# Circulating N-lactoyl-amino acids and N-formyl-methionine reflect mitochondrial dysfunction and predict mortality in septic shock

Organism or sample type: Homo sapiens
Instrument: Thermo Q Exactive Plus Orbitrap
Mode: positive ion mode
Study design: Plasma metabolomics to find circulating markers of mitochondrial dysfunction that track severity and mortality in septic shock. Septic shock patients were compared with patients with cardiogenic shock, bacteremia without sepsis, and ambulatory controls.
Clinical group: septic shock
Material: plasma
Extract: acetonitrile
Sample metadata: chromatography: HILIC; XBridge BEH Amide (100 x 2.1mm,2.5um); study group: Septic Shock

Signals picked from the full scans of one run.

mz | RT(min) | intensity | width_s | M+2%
74.096 | 1.44 | 2.2e6 | 5 | -
297.243 | 1.44 | 2.2e6 | 5 | -
149.023 | 1.44 | 1.6e6 | 5 | -
152.071 | 1.46 | 8.9e6 | 10 | -
834.600 | 1.48 | 1.8e7 | 6 | -
832.585 | 1.48 | 4.5e6 | 5 | -
792.589 | 1.48 | 2.8e6 | 6 | -
262.038 | 1.48 | 1.7e6 | 7 | -
363.216 | 1.48 | 1.7e6 | 5 | -
425.187 | 1.50 | 1.9e8 | 5 | 35
782.570 | 1.50 | 1.9e8 | 6 | -
806.569 | 1.50 | 6.9e7 | 5 | -
810.600 | 1.50 | 5.6e7 | 6 | 17
808.583 | 1.50 | 3.7e7 | 5 | -
780.553 | 1.50 | 1.5e7 | 6 | -
86.950 | 1.50 | 1.1e7 | 5 | -
794.605 | 1.50 | 5.7e6 | 6 | -
87.062 | 1.50 | 4.9e6 | 5 | -
768.589 | 1.50 | 4.3e6 | 6 | 24
766.574 | 1.50 | 3.8e6 | 6 | -
796.584 | 1.50 | 2.8e6 | 6 | 16
126.128 | 1.50 | 2.4e6 | 5 | -
87.398 | 1.50 | 2.1e6 | 6 | -
429.180 | 1.50 | 1.8e6 | 6 | -
89.841 | 1.50 | 1.6e6 | 5 | -
87.174 | 1.52 | 2.5e6 | 7 | -
86.949 | 1.52 | 1.8e6 | 5 | -
172.072 | 1.54 | 1.8e8 | 7 | 1
786.600 | 1.54 | 7.0e7 | 10 | 20
307.111 | 1.54 | 5.7e7 | 6 | 1
756.554 | 1.54 | 1.8e7 | 7 | -
128.045 | 1.54 | 7.9e6 | 7 | -
84.508 | 1.54 | 7.7e6 | 3 | -
173.069 | 1.54 | 2.1e6 | 7 | -
758.570 | 1.56 | 3.9e8 | 8 | -
760.584 | 1.56 | 1.8e8 | 9 | 10
732.553 | 1.56 | 2.9e7 | 7 | 19
84.284 | 1.56 | 2.2e7 | 7 | -
84.395 | 1.56 | 1.0e7 | 7 | -
730.538 | 1.56 | 4.5e6 | 7 | -
84.282 | 1.56 | 4.4e6 | 7 | -
772.585 | 1.56 | 4.3e6 | 9 | -
744.553 | 1.56 | 3.3e6 | 9 | -
184.073 | 1.56 | 3.0e6 | 10 | -
746.569 | 1.58 | 3.5e6 | 8 | 13
84.619 | 1.58 | 3.4e6 | 6 | -
195.088 | 1.60 | 8.8e6 | 6 | -
706.538 | 1.60 | 2.4e6 | 7 | 11
358.201 | 1.62 | 8.6e7 | 6 | 3
114.091 | 1.62 | 4.6e7 | 8 | -
188.067 | 1.62 | 2.6e7 | 6 | -
403.361 | 1.62 | 1.5e7 | 3 | 5
703.574 | 1.62 | 1.1e7 | 5 | 11
701.559 | 1.62 | 1.0e7 | 5 | -
675.543 | 1.62 | 5.8e6 | 5 | 8
426.358 | 1.62 | 4.5e6 | 3 | -
400.342 | 1.62 | 3.8e6 | 3 | -
472.218 | 1.62 | 3.4e6 | 5 | -
424.142 | 1.62 | 2.5e6 | 6 | -
424.342 | 1.62 | 2.1e6 | 3 | -
729.590 | 1.62 | 1.9e6 | 5 | -
689.559 | 1.62 | 1.6e6 | 5 | -
381.367 | 1.64 | 2.0e7 | 6 | 3
439.166 | 1.64 | 4.4e6 | 6 | 30
441.182 | 1.66 | 2.2e7 | 7 | 37
370.295 | 1.68 | 1.9e6 | 6 | -
344.186 | 1.68 | 1.7e6 | 7 | -
522.356 | 1.70 | 1.5e7 | 5 | -
524.371 | 1.70 | 6.5e6 | 6 | 6
544.340 | 1.70 | 4.4e6 | 5 | -
368.279 | 1.70 | 1.7e6 | 5 | -
520.340 | 1.71 | 1.9e7 | 5 | -
344.280 | 1.71 | 2.2e6 | 5 | -
526.293 | 1.71 | 2.1e6 | 6 | -
268.109 | 1.71 | 1.8e6 | 7 | -
496.340 | 1.73 | 3.2e7 | 6 | 4
502.293 | 1.73 | 2.3e6 | 6 | -
342.264 | 1.73 | 1.9e6 | 6 | -
312.135 | 1.75 | 1.3e7 | 8 | 1
357.193 | 1.75 | 2.0e6 | 7 | -
184.060 | 1.75 | 1.6e6 | 9 | -
365.232 | 1.77 | 3.2e6 | 13 | -
201.044 | 1.77 | 1.7e6 | 11 | -
100.076 | 1.79 | 3.7e7 | 4 | -
181.072 | 1.81 | 2.1e6 | 11 | -
403.361 | 1.83 | 4.2e6 | 7 | 3
101.079 | 1.83 | 3.8e6 | 8 | -
100.076 | 1.85 | 6.8e7 | 8 | -
225.999 | 1.85 | 2.0e6 | 23 | 9
381.367 | 1.87 | 6.2e6 | 8 | 3
213.098 | 1.87 | 1.7e6 | 19 | -
245.071 | 1.89 | 2.4e8 | 15 | 5
338.052 | 1.89 | 3.5e6 | 16 | 15
246.068 | 1.89 | 2.7e6 | 15 | -
129.066 | 1.89 | 1.7e6 | 9 | -
126.012 | 1.91 | 6.0e6 | 14 | 4
267.052 | 1.91 | 1.9e6 | 12 | 4
207.059 | 1.95 | 1.2e7 | 20 | 4
175.087 | 1.97 | 2.1e6 | 14 | -
118.086 | 2.05 | 1.8e6 | 22 | -
